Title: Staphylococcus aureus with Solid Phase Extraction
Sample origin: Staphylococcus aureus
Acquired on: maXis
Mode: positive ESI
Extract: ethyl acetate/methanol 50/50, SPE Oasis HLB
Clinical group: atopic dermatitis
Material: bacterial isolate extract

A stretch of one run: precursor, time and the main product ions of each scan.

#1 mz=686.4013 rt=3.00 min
mass = [686.3954, 683.3685, 674.3811, 669.3815, 623.0428, 604.3604, 573.2906, 558.7882, 527.2828, 493.1967, 487.2975, 428.2180, 414.2600, 379.1534, 331.1547, 328.1362, 298.1932, 294.1880, 283.1196, 245.1007, 229.1555, 227.1031, 217.0651, 211.1328, 207.1275, 199.1068, 183.1514, 169.1116];
abundance = [999, 54, 60, 87, 48, 65, 65, 57, 89, 64, 67, 101, 56, 48, 51, 94, 61, 86, 50, 66, 127, 57, 53, 48, 53, 49, 56, 53];

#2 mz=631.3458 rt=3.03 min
mass = [631.3478, 555.3282, 534.2430, 431.2645, 431.2228, 423.2351, 399.2006, 398.1061, 366.0836, 347.0983, 331.2292, 330.2053, 302.1495, 292.1389, 245.1236, 244.0512, 236.1520, 235.1489, 233.1395, 217.0864, 211.1434, 200.1479, 185.1264, 183.1477, 173.0886, 137.0783, 127.0820, 98.0623];
abundance = [999, 153, 159, 156, 395, 169, 178, 218, 267, 178, 211, 818, 224, 190, 156, 303, 221, 202, 147, 199, 662, 331, 205, 420, 147, 147, 276, 187];

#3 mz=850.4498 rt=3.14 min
mass = [850.4462, 847.9328, 834.3730, 807.9919, 791.7978, 770.4158, 735.4069, 474.2795, 453.2475, 451.6589, 440.2066, 414.2265, 412.1667, 411.1811, 349.2315, 340.1197, 331.1572, 323.1754, 306.0872, 286.1396, 265.1282, 257.1333, 230.1180, 227.9264, 201.1386, 183.1459, 177.1036, 132.0667];
abundance = [999, 353, 187, 367, 253, 184, 217, 202, 217, 220, 187, 180, 202, 191, 294, 239, 180, 209, 268, 191, 191, 757, 184, 275, 338, 235, 184, 239];

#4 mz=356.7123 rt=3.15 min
mass = [337.2082, 320.1350, 291.1545, 277.1168, 268.8865, 260.8678, 247.1603, 247.0828, 245.1516, 240.8238, 240.1431, 240.1063, 234.1255, 230.1715, 230.1270, 229.1570, 229.1212, 226.0275, 216.1232, 204.1186, 199.0350, 196.1236, 195.1239, 195.0866, 180.0870, 144.0297, 107.0512];
abundance = [235, 98, 171, 98, 47, 47, 184, 135, 142, 41, 179, 124, 135, 150, 160, 999, 98, 47, 85, 104, 132, 153, 101, 124, 70, 47, 153];

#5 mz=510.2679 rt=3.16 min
mass = [448.2063, 423.1942, 395.2278, 377.2188, 358.2108, 351.2041, 346.1377, 303.1505, 299.1657, 297.1258, 284.1394, 272.0517, 268.1657, 266.0880, 248.9879, 235.1214, 233.1247, 229.1642, 219.1383, 183.1471, 181.0968, 168.1412, 167.0894, 166.0836, 120.0794, 110.0752, 105.0536, 104.0534];
abundance = [265, 215, 376, 211, 240, 244, 229, 247, 269, 577, 301, 204, 269, 247, 215, 573, 197, 200, 183, 211, 476, 211, 183, 501, 895, 211, 222, 999];

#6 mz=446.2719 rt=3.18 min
mass = [439.2898, 438.2262, 437.2146, 425.2455, 408.2422, 389.7275, 380.7165, 341.2468, 340.1642, 339.1986, 337.1082, 332.7021, 332.1921, 327.2175, 326.2099, 323.1259, 308.1613, 276.1395, 235.0745, 230.1702, 229.1556, 227.1210, 227.0932, 226.1201, 226.0790, 211.1484, 195.1139, 157.1348];
abundance = [157, 131, 154, 354, 157, 121, 157, 157, 185, 223, 126, 220, 170, 306, 999, 180, 114, 131, 119, 114, 880, 192, 147, 526, 147, 152, 182, 197];

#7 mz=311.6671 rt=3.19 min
mass = [287.1547, 264.1389, 264.0287, 263.1368, 251.1007, 247.1426, 246.1166, 245.1249, 235.1418, 234.1168, 217.1335, 167.0870, 154.0963, 117.0749, 116.0711, 116.0477];
abundance = [98, 185, 122, 423, 100, 87, 180, 111, 85, 98, 328, 151, 161, 92, 999, 143];

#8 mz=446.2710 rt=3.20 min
mass = [444.1459, 426.2572, 341.1739, 340.1753, 332.7032, 327.2113, 326.2058, 314.2192, 312.1568, 296.1503, 287.1412, 263.0974, 243.1160, 230.1581, 229.1535, 226.1261, 219.0746, 218.1000, 207.1157, 195.1177, 187.0949, 186.1407, 156.0765, 132.0911, 130.0484, 101.0729, 98.0616, 86.0596];
abundance = [62, 42, 52, 132, 61, 142, 999, 45, 46, 41, 46, 74, 49, 51, 558, 89, 49, 52, 48, 66, 44, 74, 65, 54, 77, 64, 47, 68];

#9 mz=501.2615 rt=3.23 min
mass = [488.2663, 476.2463, 365.2126, 348.1922, 341.1845, 340.1557, 337.2370, 326.2096, 317.1252, 301.1942, 296.1581, 261.1283, 252.1364, 251.1423, 246.1291, 235.0937, 233.1314, 231.1114, 230.1145, 229.1516, 226.1189, 215.1425, 213.0916, 211.1497, 201.1238, 183.1494, 173.1299, 155.0854];
abundance = [36, 43, 41, 53, 36, 83, 65, 65, 38, 80, 37, 82, 38, 49, 40, 37, 58, 81, 999, 63, 50, 49, 51, 80, 86, 70, 275, 35];

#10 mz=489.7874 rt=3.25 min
mass = [471.2538, 454.2446, 453.2421, 389.7328, 350.1720, 341.1702, 340.1596, 328.2045, 327.2089, 326.2070, 326.1692, 324.1287, 323.1420, 295.1382, 247.1515, 243.1075, 230.1586, 230.1141, 229.1539, 226.1187, 202.1317, 201.1258, 200.1411, 198.1194, 193.1241, 174.1301, 173.1286, 166.0916];
abundance = [36, 117, 182, 50, 40, 99, 184, 32, 166, 999, 63, 30, 36, 30, 35, 41, 188, 66, 457, 218, 31, 96, 35, 43, 34, 52, 253, 40];

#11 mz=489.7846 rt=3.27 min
mass = [454.2699, 453.2418, 437.2214, 426.2479, 425.2476, 409.1809, 390.2128, 380.6516, 341.1686, 340.1618, 328.2102, 327.2115, 326.2086, 326.1416, 324.6773, 273.0681, 245.1306, 230.1493, 229.1579, 226.1190, 212.1381, 201.1250, 198.1209, 184.0972, 173.1297, 171.1444, 116.0708, 115.0878];
abundance = [55, 280, 60, 44, 119, 42, 45, 41, 44, 185, 41, 336, 999, 41, 38, 39, 38, 59, 402, 82, 44, 119, 54, 54, 378, 53, 45, 40];

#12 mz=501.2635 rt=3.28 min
mass = [492.2632, 476.2542, 453.2519, 409.2459, 401.2145, 362.1371, 340.1619, 334.1504, 327.2124, 294.1847, 277.1355, 253.0415, 251.1391, 230.1121, 230.0855, 229.1590, 227.1167, 217.1346, 215.1306, 215.1058, 205.1017, 202.1280, 201.1240, 200.1357, 185.0618, 175.9981, 173.1258, 102.0480];
abundance = [145, 210, 162, 176, 174, 152, 205, 224, 224, 171, 147, 179, 150, 999, 280, 316, 145, 133, 150, 147, 174, 244, 521, 166, 145, 162, 391, 179];
